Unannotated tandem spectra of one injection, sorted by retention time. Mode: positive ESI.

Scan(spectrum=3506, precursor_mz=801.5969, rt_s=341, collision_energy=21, data={148.096: 31, 294.762: 31, 411.250: 65, 413.266: 100, 440.423: 33, 469.963: 32, 575.273: 31})

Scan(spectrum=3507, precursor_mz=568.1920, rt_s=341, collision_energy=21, data={64.912: 25, 83.036: 27, 284.295: 100, 371.102: 38, 377.671: 30})

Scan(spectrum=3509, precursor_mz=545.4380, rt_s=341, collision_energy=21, data={87.910: 55, 92.940: 52, 135.823: 57, 156.138: 66, 158.964: 100, 376.813: 45})

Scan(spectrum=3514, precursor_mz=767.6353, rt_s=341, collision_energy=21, data={117.091: 59, 175.133: 36, 178.184: 26, 184.074: 33, 295.979: 27, 413.267: 28, 483.353: 100})

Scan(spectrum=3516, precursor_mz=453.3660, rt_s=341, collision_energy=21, data={60.081: 100, 61.084: 21, 72.101: 23, 234.920: 18, 395.037: 20, 453.361: 53})

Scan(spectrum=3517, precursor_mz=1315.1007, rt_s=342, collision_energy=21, data={164.182: 46, 164.994: 46, 202.090: 100, 227.225: 55, 273.088: 48, 486.839: 51, 531.401: 52, 1252.494: 57})

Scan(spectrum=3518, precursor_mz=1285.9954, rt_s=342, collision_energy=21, data={135.014: 91, 140.989: 100, 307.753: 84, 356.948: 78, 361.401: 89, 366.671: 86, 390.290: 78})

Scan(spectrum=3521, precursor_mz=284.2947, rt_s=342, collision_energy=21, data={284.294: 100})

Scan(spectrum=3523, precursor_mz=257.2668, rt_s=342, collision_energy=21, data={64.088: 1, 73.022: 1, 195.013: 2, 203.086: 3, 257.267: 100})

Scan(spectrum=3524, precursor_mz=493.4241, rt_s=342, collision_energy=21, data={85.101: 4, 102.128: 100, 103.131: 25})

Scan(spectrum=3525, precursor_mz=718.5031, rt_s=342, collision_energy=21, data={184.073: 100, 203.085: 9, 718.501: 93})

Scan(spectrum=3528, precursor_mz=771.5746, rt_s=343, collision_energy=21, data={84.958: 76, 102.128: 53, 176.030: 55, 184.074: 100, 216.080: 56, 402.222: 56, 413.267: 87, 414.271: 70, 441.049: 55})

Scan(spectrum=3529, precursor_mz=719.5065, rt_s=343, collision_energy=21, data={116.917: 5, 182.859: 5, 184.073: 100, 185.077: 15, 312.020: 5, 504.437: 4, 719.506: 91})

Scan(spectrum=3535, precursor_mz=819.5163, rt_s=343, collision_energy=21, data={101.069: 31, 158.964: 33, 162.905: 27, 184.073: 27, 216.252: 26, 379.379: 30, 384.954: 30, 413.267: 100, 662.845: 30})

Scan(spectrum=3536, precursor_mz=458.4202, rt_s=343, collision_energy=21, data={88.112: 100, 135.850: 31, 136.845: 29, 291.160: 28, 337.739: 29})

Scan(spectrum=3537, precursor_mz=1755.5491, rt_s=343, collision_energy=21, data={170.964: 88, 228.766: 76, 240.014: 83, 928.425: 87, 1094.264: 97, 1139.172: 93, 1226.145: 100, 1356.847: 91, 1695.758: 92})

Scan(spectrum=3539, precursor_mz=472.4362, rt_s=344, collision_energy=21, data={61.949: 9, 80.948: 13, 102.128: 100, 129.159: 10, 239.964: 11, 243.852: 10, 278.757: 11, 303.671: 12, 413.266: 18, 414.271: 29})

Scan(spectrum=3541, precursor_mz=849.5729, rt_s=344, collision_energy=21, data={124.951: 86, 155.095: 88, 205.055: 100, 265.887: 96, 425.064: 88})

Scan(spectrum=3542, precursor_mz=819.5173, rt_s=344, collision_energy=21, data={87.027: 25, 413.266: 100, 465.330: 22, 570.392: 25, 689.504: 25, 778.008: 27})

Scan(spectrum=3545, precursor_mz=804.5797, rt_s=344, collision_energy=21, data={301.141: 4, 413.266: 100, 414.270: 100, 415.273: 3})

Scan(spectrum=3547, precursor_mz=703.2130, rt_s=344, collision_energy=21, data={93.872: 43, 95.064: 39, 111.034: 41, 158.964: 90, 184.073: 100, 218.160: 43, 223.063: 68, 355.070: 89, 356.069: 58, 372.103: 65, 391.850: 38, 430.088: 82, 446.119: 59, 475.955: 57, 502.823: 41, 609.462: 43, 703.216: 99})

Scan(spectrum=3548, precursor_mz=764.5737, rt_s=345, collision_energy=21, data={102.128: 100, 184.074: 29, 198.096: 9, 213.795: 10, 320.070: 10, 324.313: 8, 413.265: 15, 478.763: 9, 727.951: 10, 764.573: 47})

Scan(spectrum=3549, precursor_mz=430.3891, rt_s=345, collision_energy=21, data={60.081: 100, 64.977: 12, 108.032: 9, 116.917: 9, 158.964: 97, 195.998: 10, 217.131: 9, 218.260: 10, 220.911: 9, 260.015: 8, 430.389: 38})

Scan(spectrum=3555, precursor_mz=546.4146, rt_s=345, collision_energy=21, data={82.938: 19, 103.945: 20, 104.064: 20, 145.962: 18, 156.138: 100, 235.734: 18, 274.842: 17, 488.488: 22, 546.407: 43})

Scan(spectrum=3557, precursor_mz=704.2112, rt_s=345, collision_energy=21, data={74.037: 17, 86.120: 18, 106.901: 18, 134.068: 17, 143.078: 20, 184.073: 100, 223.064: 16, 336.227: 17, 355.070: 28, 366.145: 18, 373.222: 20, 526.666: 19, 631.943: 19, 696.549: 19})

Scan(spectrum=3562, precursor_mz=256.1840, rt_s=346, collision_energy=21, data={194.009: 8, 256.184: 100})

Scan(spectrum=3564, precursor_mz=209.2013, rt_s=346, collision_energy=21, data={149.023: 29, 167.034: 5, 209.201: 100})

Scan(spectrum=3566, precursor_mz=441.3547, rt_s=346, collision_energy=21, data={203.085: 2, 441.355: 100})

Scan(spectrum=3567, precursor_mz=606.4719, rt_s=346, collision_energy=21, data={71.880: 100, 84.117: 77, 167.075: 70, 170.803: 72, 201.070: 89, 346.808: 75, 357.133: 78, 474.436: 85})

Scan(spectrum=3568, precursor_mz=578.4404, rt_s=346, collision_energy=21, data={104.107: 44, 133.825: 16, 139.108: 19, 150.852: 16, 184.074: 40, 203.085: 100, 212.798: 17, 423.229: 17})

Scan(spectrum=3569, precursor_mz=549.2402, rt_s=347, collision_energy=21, data={66.996: 20, 89.077: 21, 178.189: 21, 203.086: 100, 407.124: 26, 413.267: 69, 436.092: 25, 485.989: 24})

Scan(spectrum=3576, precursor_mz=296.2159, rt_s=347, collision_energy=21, data={125.107: 22, 207.186: 49, 296.215: 100})

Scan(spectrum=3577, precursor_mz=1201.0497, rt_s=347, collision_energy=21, data={149.980: 95, 157.914: 100, 202.120: 94, 273.804: 97, 283.881: 79, 376.782: 88, 429.259: 98, 478.570: 96, 501.827: 93, 709.821: 99})

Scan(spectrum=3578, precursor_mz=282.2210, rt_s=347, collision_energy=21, data={51.049: 3, 73.068: 3, 154.834: 3, 175.185: 3, 189.203: 3, 210.884: 3, 254.131: 3, 282.222: 100})

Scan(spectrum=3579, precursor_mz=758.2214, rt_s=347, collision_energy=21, data={95.018: 3, 149.045: 8, 184.073: 24, 221.085: 9, 225.044: 4, 239.095: 6, 281.051: 15, 299.062: 27, 341.018: 6, 355.069: 12, 359.028: 12, 415.036: 10, 429.088: 13, 503.107: 10, 758.221: 100})

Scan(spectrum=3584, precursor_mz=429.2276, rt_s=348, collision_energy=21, data={108.920: 67, 180.143: 71, 359.029: 100})

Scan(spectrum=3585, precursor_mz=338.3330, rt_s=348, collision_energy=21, data={256.263: 100, 303.305: 7, 321.315: 7})

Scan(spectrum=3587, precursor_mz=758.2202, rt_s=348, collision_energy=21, data={149.045: 12, 184.073: 100, 200.092: 9, 203.085: 44, 221.084: 11, 281.052: 19, 299.062: 29, 300.062: 19, 318.713: 8, 341.018: 12, 355.070: 13, 356.073: 7, 359.028: 23, 360.030: 15, 416.037: 18, 422.331: 7, 429.089: 13, 430.089: 18, 439.237: 7, 503.107: 9, 504.107: 16, 573.710: 7})

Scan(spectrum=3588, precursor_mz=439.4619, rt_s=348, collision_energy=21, data={54.954: 70, 80.974: 90, 179.968: 90, 188.982: 93, 194.775: 77, 214.171: 86, 228.010: 100, 261.016: 85, 273.805: 82, 422.421: 83})

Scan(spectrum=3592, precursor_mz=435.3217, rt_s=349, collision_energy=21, data={92.959: 19, 94.876: 16, 234.774: 16, 298.734: 20, 435.322: 100})

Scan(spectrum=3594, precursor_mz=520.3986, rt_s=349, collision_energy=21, data={98.945: 92, 168.821: 93, 205.044: 100, 341.882: 89, 343.086: 85, 351.022: 97, 485.539: 93})

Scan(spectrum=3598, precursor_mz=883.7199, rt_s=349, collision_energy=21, data={117.091: 47, 147.105: 28, 175.133: 51, 282.151: 28, 316.890: 27, 413.266: 96, 490.769: 31, 599.435: 100, 631.323: 27, 646.987: 31, 674.219: 28, 866.694: 57, 883.726: 42})

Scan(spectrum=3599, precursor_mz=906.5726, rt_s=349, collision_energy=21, data={205.123: 5, 219.174: 7, 295.118: 3, 326.684: 3, 352.906: 2, 355.070: 6, 359.031: 3, 413.265: 4, 429.088: 5, 443.170: 51, 460.664: 2, 499.233: 10, 555.297: 16, 563.228: 9, 591.223: 13, 609.231: 28, 611.357: 5, 619.290: 3, 647.285: 5, 665.293: 5, 697.595: 2, 906.573: 100})

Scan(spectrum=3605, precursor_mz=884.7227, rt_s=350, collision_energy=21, data={106.116: 65, 110.055: 64, 165.195: 77, 169.113: 68, 175.133: 77, 296.098: 64, 365.256: 72, 414.273: 68, 453.282: 66, 600.439: 100, 785.244: 71})

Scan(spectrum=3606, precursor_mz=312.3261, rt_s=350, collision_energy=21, data={105.089: 1, 115.836: 1, 129.123: 1, 275.698: 1, 280.235: 1, 312.326: 100})

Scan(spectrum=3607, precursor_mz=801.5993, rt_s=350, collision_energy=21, data={184.074: 74, 411.251: 65, 413.266: 100, 643.297: 37, 665.401: 36, 693.870: 32})

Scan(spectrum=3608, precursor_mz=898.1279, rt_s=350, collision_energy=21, data={202.066: 100, 223.994: 58, 248.976: 55, 407.958: 49, 530.556: 61, 538.019: 50, 563.105: 56, 722.887: 53, 889.361: 54})

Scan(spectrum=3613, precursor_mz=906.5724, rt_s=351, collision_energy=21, data={221.086: 20, 294.008: 18, 295.118: 19, 310.299: 18, 355.070: 31, 413.267: 36, 443.169: 100, 444.174: 96, 555.296: 24, 556.298: 34, 563.229: 33, 591.223: 34, 592.226: 32, 609.236: 34, 610.234: 77, 625.050: 25, 770.717: 21, 831.395: 20})

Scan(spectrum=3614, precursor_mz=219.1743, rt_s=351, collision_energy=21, data={64.501: 2, 73.855: 2, 79.356: 2, 102.537: 2, 108.719: 2, 147.466: 2, 153.731: 2, 219.174: 100})

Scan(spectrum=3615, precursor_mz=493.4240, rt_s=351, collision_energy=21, data={85.101: 4, 102.128: 100, 103.131: 23})

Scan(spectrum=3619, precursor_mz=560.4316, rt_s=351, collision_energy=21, data={103.136: 28, 158.964: 75, 170.154: 100, 257.081: 31, 257.100: 28, 413.264: 37})

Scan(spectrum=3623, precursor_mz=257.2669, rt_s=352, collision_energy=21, data={54.981: 1, 195.012: 1, 196.005: 1, 257.267: 100})

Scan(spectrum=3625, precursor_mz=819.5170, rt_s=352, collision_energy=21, data={93.059: 23, 184.074: 36, 413.267: 100, 430.913: 25, 566.557: 23})

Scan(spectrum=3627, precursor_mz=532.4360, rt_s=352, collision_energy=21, data={56.919: 11, 61.035: 10, 142.123: 100, 208.018: 10, 213.095: 13, 249.106: 12, 286.985: 11, 330.732: 12, 332.708: 11, 413.266: 38})

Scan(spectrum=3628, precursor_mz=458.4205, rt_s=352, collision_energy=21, data={56.066: 27, 57.085: 26, 72.062: 31, 88.112: 100, 209.007: 37, 291.228: 28})

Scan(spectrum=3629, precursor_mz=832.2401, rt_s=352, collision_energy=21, data={90.048: 9, 149.045: 14, 158.964: 8, 184.073: 19, 221.084: 19, 239.096: 13, 281.051: 10, 285.009: 9, 298.275: 8, 299.062: 24, 355.070: 61, 381.455: 9, 413.267: 18, 429.085: 8, 441.297: 9, 556.818: 9, 560.990: 8, 753.118: 8, 832.238: 100})

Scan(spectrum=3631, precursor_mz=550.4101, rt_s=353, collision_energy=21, data={74.902: 35, 368.735: 43, 414.271: 100, 414.871: 43})

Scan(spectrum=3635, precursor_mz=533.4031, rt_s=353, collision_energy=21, data={73.034: 17, 111.098: 17, 130.013: 18, 142.123: 35, 142.948: 21, 220.935: 17, 222.082: 19, 266.061: 16, 385.469: 18, 413.266: 100})

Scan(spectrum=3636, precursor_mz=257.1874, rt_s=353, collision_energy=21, data={75.090: 2, 88.076: 3, 158.099: 2, 195.012: 4, 196.005: 2, 257.188: 100})

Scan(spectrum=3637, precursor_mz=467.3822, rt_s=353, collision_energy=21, data={52.949: 26, 53.069: 23, 54.040: 28, 74.096: 100, 75.100: 45, 120.854: 26, 120.860: 21, 405.854: 22, 438.214: 26, 462.331: 26})

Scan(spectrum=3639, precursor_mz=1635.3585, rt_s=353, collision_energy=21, data={171.353: 87, 202.509: 90, 223.860: 74, 225.374: 83, 480.245: 82, 521.524: 90, 1186.505: 100, 1393.488: 93})

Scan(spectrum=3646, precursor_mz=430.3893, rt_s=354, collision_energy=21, data={60.081: 100, 62.959: 6, 64.977: 8, 98.984: 8, 158.964: 87, 311.294: 10, 430.389: 38})

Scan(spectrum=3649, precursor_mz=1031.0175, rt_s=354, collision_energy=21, data={177.907: 77, 196.892: 96, 203.070: 73, 216.868: 77, 272.902: 74, 294.012: 78, 498.018: 85, 530.964: 100, 608.281: 75, 801.700: 74, 989.203: 76})

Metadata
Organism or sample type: Homo sapiens; human cytomegalovirus
Mass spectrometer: Thermo Orbitrap Exploris 240
Sample: treatment: HCMV infection with vehicle (water); time: 72 hours post infection; method: positive mode, reversed phase C18; strain: primary human foreskin fibroblasts (HFF); material: cultured primary fibroblast cells; chromatography: Reversed phase; Phenomenex Kinetex C18 (100 x 2.1mm,2.6um)
Study: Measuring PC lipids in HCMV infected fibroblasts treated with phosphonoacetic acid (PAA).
